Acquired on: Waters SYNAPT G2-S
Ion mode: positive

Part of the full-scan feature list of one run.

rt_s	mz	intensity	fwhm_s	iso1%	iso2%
7	192.0388	4.3e2	11	-	-
8	766.4228	2.4e2	9	-	-
9	194.0062	3.3e2	8	-	-
9	239.0870	2.3e2	7	-	-
9	213.0190	2.0e2	7	-	-
10	273.0886	2.3e2	10	-	-
13	224.1278	2.5e2	6	-	-
14	199.9982	4.8e2	8	-	-
14	300.8930	3.3e2	10	-	-
14	147.0305	2.6e2	9	-	-
14	365.1779	2.3e2	10	-	-
15	233.0785	8.0e2	9	-	-
15	172.9553	4.1e2	10	-	-
16	460.2426	2.5e2	10	-	-
16	518.7780	2.0e2	8	-	-
17	289.1540	2.2e2	7	-	-
18	496.2654	5.7e2	4	-	-
22	393.9431	1.9e3	7	-	-
22	393.7269	1.7e3	12	-	-
22	265.2520	1.3e3	14	-	-
22	235.1685	1.0e3	15	-	-
23	371.2146	1.7e5	9	26	-
23	437.1931	4.6e4	10	27	6
23	305.0894	2.8e4	8	19	4
23	283.1075	2.4e4	7	17	-
23	255.1128	1.2e4	7	17	-
23	308.2945	9.9e3	8	22	-
23	284.2945	7.9e3	9	22	-
23	167.9935	6.9e3	7	-	-
23	239.5052	6.7e3	8	-	-
23	239.6288	6.6e3	10	-	-
23	547.1839	6.5e3	10	33	-
23	394.1720	6.4e3	6	-	-
23	239.5707	6.3e3	7	-	-
23	169.0881	5.2e3	8	-	-
23	239.5377	4.3e3	9	-	-
23	277.0942	4.0e3	9	-	-
23	400.3781	4.0e3	9	28	-
23	193.0882	4.0e3	8	-	-
23	239.6691	3.8e3	8	-	-
23	332.9644	3.1e3	8	-	-
23	394.0050	3.1e3	13	-	-
23	393.9185	2.9e3	7	-	-
23	570.9304	2.8e3	8	-	-
23	671.2827	2.7e3	13	-	-
23	179.0640	2.5e3	8	-	-
23	572.9280	2.3e3	6	-	-
23	230.2475	2.3e3	8	-	-
23	306.2782	2.2e3	10	-	-
23	393.8440	2.2e3	7	-	-
23	204.0801	2.1e3	8	-	-
23	393.8994	2.1e3	9	-	-
23	352.1932	2.1e3	8	-	-
23	122.0599	2.0e3	8	-	-
23	383.1067	2.0e3	5	-	-
23	393.8620	2.0e3	6	-	-
23	132.0806	1.9e3	8	-	-
23	118.0653	1.8e3	9	-	-
23	166.0829	1.8e3	7	-	-
23	349.2713	1.8e3	10	-	-
23	393.6809	1.7e3	10	-	-
23	479.3125	1.7e3	10	-	-
23	295.1930	1.7e3	10	-	-
23	563.1576	1.6e3	10	-	-
23	297.9221	1.6e3	6	-	-
23	292.9844	1.6e3	9	-	-
23	191.0726	1.6e3	8	-	-
23	321.1297	1.6e3	8	-	-
23	334.3079	1.4e3	9	-	-
23	238.1236	1.4e3	8	-	-
23	345.2040	1.4e3	13	-	-
23	242.2840	1.4e3	9	-	-
23	434.3048	1.3e3	9	-	-
23	321.0637	1.3e3	9	-	-
23	184.0933	1.3e3	5	-	-
23	335.1683	1.3e3	6	-	-
23	393.5525	1.3e3	9	-	-
23	401.3413	1.2e3	8	-	-
23	394.9296	1.2e3	9	-	-
23	298.3102	1.1e3	7	-	-
23	313.2733	1.1e3	8	-	-
23	166.0645	1.0e3	6	-	-
23	256.2633	9.5e2	6	-	-
24	239.1181	9.4e6	8	17	1
24	393.1968	4.8e6	8	26	5
24	221.1071	1.1e6	8	14	1
24	198.0912	9.9e4	8	13	1
24	315.1927	8.5e4	8	18	3
24	148.0630	7.4e4	8	9	-
24	211.1228	5.9e4	8	14	-
24	409.1706	4.5e4	10	26	14
24	117.0698	3.3e4	8	9	-
24	135.0552	2.9e4	8	7	-
24	180.0807	2.7e4	8	14	-
24	222.0912	2.3e4	8	20	-
24	124.0391	2.1e4	8	8	-
24	377.2228	2.0e4	8	29	7
24	194.0962	1.6e4	8	16	-
24	106.0286	1.3e4	8	8	-
24	312.3258	1.3e4	8	23	-
